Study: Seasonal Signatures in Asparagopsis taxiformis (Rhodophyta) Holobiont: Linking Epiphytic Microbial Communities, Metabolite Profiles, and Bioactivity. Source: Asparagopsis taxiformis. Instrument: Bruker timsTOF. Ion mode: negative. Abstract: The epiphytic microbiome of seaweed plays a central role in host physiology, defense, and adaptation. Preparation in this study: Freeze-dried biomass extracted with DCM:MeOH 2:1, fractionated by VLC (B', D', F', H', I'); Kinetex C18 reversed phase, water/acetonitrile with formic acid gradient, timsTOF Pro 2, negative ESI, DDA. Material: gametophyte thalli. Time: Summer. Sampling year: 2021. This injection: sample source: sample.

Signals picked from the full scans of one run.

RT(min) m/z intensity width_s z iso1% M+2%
10.12 687.104 5.7e3 16 1 33 40
10.12 651.128 4.7e3 18 - - -
10.12 685.106 4.5e3 18 - - -
10.12 695.134 1.5e3 9 - - -
10.12 465.358 1.4e3 11 - - -
10.15 445.369 6.7e3 9 1 37 -
10.15 313.079 6.0e3 24 - - -
10.15 553.329 5.7e3 9 - - -
10.15 591.463 4.7e3 29 1 39 -
10.15 649.129 4.1e3 17 - - -
10.15 239.060 3.5e3 30 - - -
10.15 165.041 2.5e3 25 - - -
10.15 697.133 1.9e3 9 - - -
10.15 619.177 1.9e3 11 - - -
10.15 647.131 1.6e3 15 - - -
10.15 461.363 1.5e3 20 - - -
10.15 864.529 1.5e3 22 - - -
10.18 551.333 6.2e3 7 - - -
10.18 585.199 5.7e3 9 - - -
10.18 491.311 4.8e3 23 - - -
10.18 493.309 4.7e3 7 - - -
10.18 631.205 3.9e3 9 - - -
10.18 621.175 3.5e3 16 - - -
10.18 587.197 3.0e3 7 - - -
10.18 583.200 2.9e3 7 - - -
10.18 623.174 2.4e3 20 - - -
10.18 392.312 1.8e3 64 - - -
10.21 433.295 2.6e3 18 - - -
10.21 605.478 2.1e3 24 - - -
10.21 196.902 1.3e3 13 - - -
10.21 511.262 1.2e3 8 - - -
10.24 615.293 6.9e3 9 - - -
10.24 405.286 5.5e3 77 1 36 -
10.24 629.310 4.6e3 9 - - -
10.24 631.306 4.5e3 9 - - -
10.24 569.285 4.3e3 25 - - -
10.24 571.286 4.0e3 9 - - -
10.24 509.457 3.3e3 13 - - -
10.24 465.307 2.1e3 114 - - -
10.24 487.268 1.9e3 78 - - -
10.27 720.294 6.0e3 11 1 38 -
10.27 328.286 2.9e3 8 - - -
10.27 135.895 2.9e3 86 - - -
10.31 335.296 5.1e3 8 - - -
10.31 603.184 2.6e3 9 - - -
10.31 535.284 2.0e3 9 - - -
10.31 567.205 1.8e3 8 - - -
10.31 613.210 1.4e3 9 - - -
10.31 367.262 1.4e3 43 - - -
10.34 569.220 7.0e3 9 - - -
10.34 697.407 5.9e3 9 - - -
10.34 572.221 3.5e3 28 - - -
10.34 615.211 3.2e3 17 - - -
10.34 525.253 2.3e3 9 - - -
10.34 629.224 1.5e3 17 - - -
10.34 294.180 1.3e3 43 - - -
10.34 613.246 1.2e3 9 - - -
10.37 452.294 3.1e3 105 - - -
10.37 242.830 1.3e3 19 - - -
10.40 407.317 2.1e3 9 - - -
10.43 553.151 6.9e3 11 1 27 -
10.43 917.619 4.4e3 17 1 56 -
10.43 595.102 3.2e3 9 - - -
10.43 593.102 2.8e3 9 - - -
10.43 465.338 2.1e3 8 - - -
10.43 478.358 2.0e3 23 - - -
10.43 166.917 1.8e3 45 - - -
10.46 108.997 3.1e3 9 - - -
10.46 567.283 1.8e3 11 - - -
10.46 653.500 1.3e3 23 - - -
10.49 681.413 5.1e3 9 - - -
10.49 351.203 3.8e3 118 - - -
10.49 737.402 2.4e3 8 - - -
10.53 627.576 4.9e3 8 - - -
10.53 182.989 4.2e3 154 - - -
10.53 735.445 2.0e3 28 - - -
10.53 246.826 1.3e3 11 - - -
10.56 391.021 3.7e3 15 - - -
10.56 496.282 2.6e3 11 - - -
10.56 476.276 2.6e3 19 - - -
10.56 332.295 2.5e3 19 - - -
10.56 405.037 2.1e3 8 - - -
10.56 130.993 1.2e3 9 - - -
10.59 495.442 5.9e3 28 - - -
10.59 465.358 5.3e3 8 - - -
10.59 479.373 5.2e3 11 - - -
10.59 667.515 3.5e3 32 1 43 -
10.59 680.318 1.6e3 15 - - -
10.62 575.169 5.5e3 11 1 29 70
10.62 573.216 5.4e3 9 - - -
10.62 585.199 4.4e3 11 - - -
10.62 682.333 4.2e3 11 - - -
10.62 669.410 3.0e3 44 - - -
10.62 729.436 2.6e3 15 - - -
10.62 611.192 2.3e3 15 - - -
10.62 587.196 2.2e3 9 - - -
10.62 541.191 1.9e3 8 - - -
10.62 719.451 1.9e3 15 - - -
10.65 605.196 6.3e3 13 1 26 -
10.65 617.225 5.4e3 13 1 39 54
10.65 539.193 4.0e3 11 - - -
10.65 615.227 3.4e3 19 - - -
10.65 715.422 3.1e3 11 - - -
10.65 573.172 2.9e3 9 - - -
10.65 583.201 2.4e3 8 - - -
10.65 710.264 1.7e3 8 - - -
10.65 345.283 1.4e3 15 - - -
10.65 468.234 1.2e3 15 - - -
10.68 720.295 5.4e3 8 1 31 -
10.68 328.285 2.6e3 13 - - -
10.68 631.240 2.3e3 9 - - -
10.68 734.310 2.3e3 31 - - -
10.68 496.445 2.2e3 30 - - -
10.68 461.328 1.4e3 8 - - -
10.71 547.422 5.7e3 91 - - -
10.71 651.129 3.4e3 13 - - -
10.71 344.281 2.5e3 13 - - -
10.71 591.430 1.6e3 59 - - -
10.71 339.327 1.6e3 9 - - -
10.75 441.337 5.6e3 8 - - -
10.75 665.492 5.3e3 24 1 35 -
10.75 581.326 4.4e3 11 - - -
10.75 687.103 4.0e3 13 1 34 49
10.75 649.130 3.3e3 17 - - -
10.75 685.106 3.2e3 13 - - -
10.75 736.290 3.0e3 15 - - -
10.75 895.487 2.7e3 8 1 58 -
10.75 645.513 1.8e3 67 - - -
10.78 393.374 7.2e3 13 1 24 -
10.78 525.195 2.6e3 9 - - -
10.78 595.341 2.2e3 9 - - -
10.78 859.476 2.2e3 9 - - -
10.78 614.358 2.1e3 41 - - -
10.78 857.477 1.7e3 9 - - -
10.78 158.939 1.7e3 17 - - -
10.81 293.176 6.9e3 165 - - -
10.81 573.199 6.5e3 9 - - -
10.81 527.193 5.6e3 11 - - -
10.81 569.297 5.4e3 13 - - -
10.81 737.496 5.3e3 13 1 62 47
10.81 571.296 5.2e3 13 - - -
10.81 561.173 4.7e3 11 - - -
10.81 571.202 4.1e3 9 - - -
10.81 575.196 3.7e3 9 - - -
10.81 555.310 3.2e3 55 - - -
10.81 529.191 2.8e3 7 - - -
10.81 587.214 2.6e3 7 - - -
10.81 237.099 1.9e3 49 - - -
10.81 365.218 1.5e3 38 - - -
10.81 311.169 1.5e3 19 - - -
10.84 707.489 5.6e3 13 1 45 -
10.84 721.500 5.1e3 32 1 53 -
10.84 525.311 4.3e3 68 - - -
10.84 598.370 3.5e3 51 - - -
10.84 536.408 3.4e3 59 - - -
10.84 989.641 2.3e3 13 - - -
10.84 517.282 2.1e3 40 - - -
10.84 561.438 2.1e3 54 - - -
10.84 738.472 2.1e3 57 - - -
10.84 343.268 1.7e3 69 - - -
10.84 773.632 1.5e3 31 - - -
10.87 664.490 5.7e3 94 - - -
10.87 761.578 5.4e3 61 1 64 -
10.87 707.408 5.3e3 11 1 49 -
10.87 527.447 3.4e3 51 1 42 -
10.87 555.266 3.3e3 97 - - -
10.87 455.271 2.6e3 55 - - -
10.87 697.460 2.1e3 7 - - -
10.87 846.639 1.5e3 38 - - -
10.87 698.631 1.3e3 15 - - -
10.90 818.308 7.2e3 24 1 39 -
10.90 638.287 7.0e3 13 1 34 -
10.90 232.925 6.0e3 13 - - -
10.90 476.386 5.2e3 61 - - -
10.90 549.384 4.2e3 76 - - -
10.90 299.045 3.9e3 78 - - -
10.90 719.552 3.6e3 33 - - -
10.90 681.413 3.1e3 9 - - -
10.90 740.218 3.0e3 11 - - -
10.90 299.202 2.9e3 7 - - -
10.90 808.279 2.7e3 16 - - -
10.90 611.383 2.5e3 43 - - -
10.90 669.605 2.1e3 32 - - -
10.90 618.281 2.0e3 21 - - -
10.90 705.779 1.8e3 9 - - -
10.90 705.878 1.8e3 7 - - -
10.90 719.049 1.7e3 9 - - -
10.90 779.516 1.6e3 16 - - -
10.90 761.620 1.3e3 16 - - -
10.90 285.083 1.3e3 13 - - -
10.93 821.542 7.1e3 33 1 51 -
10.93 523.126 6.1e3 8 - - -
10.93 832.323 4.6e3 29 1 36 -
10.93 655.509 4.5e3 40 1 42 36
10.93 537.393 4.0e3 45 - - -
10.93 718.597 3.9e3 44 - - -
10.93 467.232 3.7e3 68 - - -
10.93 835.558 3.6e3 22 1 50 -
10.93 491.375 3.6e3 13 - - -
10.93 759.617 3.5e3 64 - - -
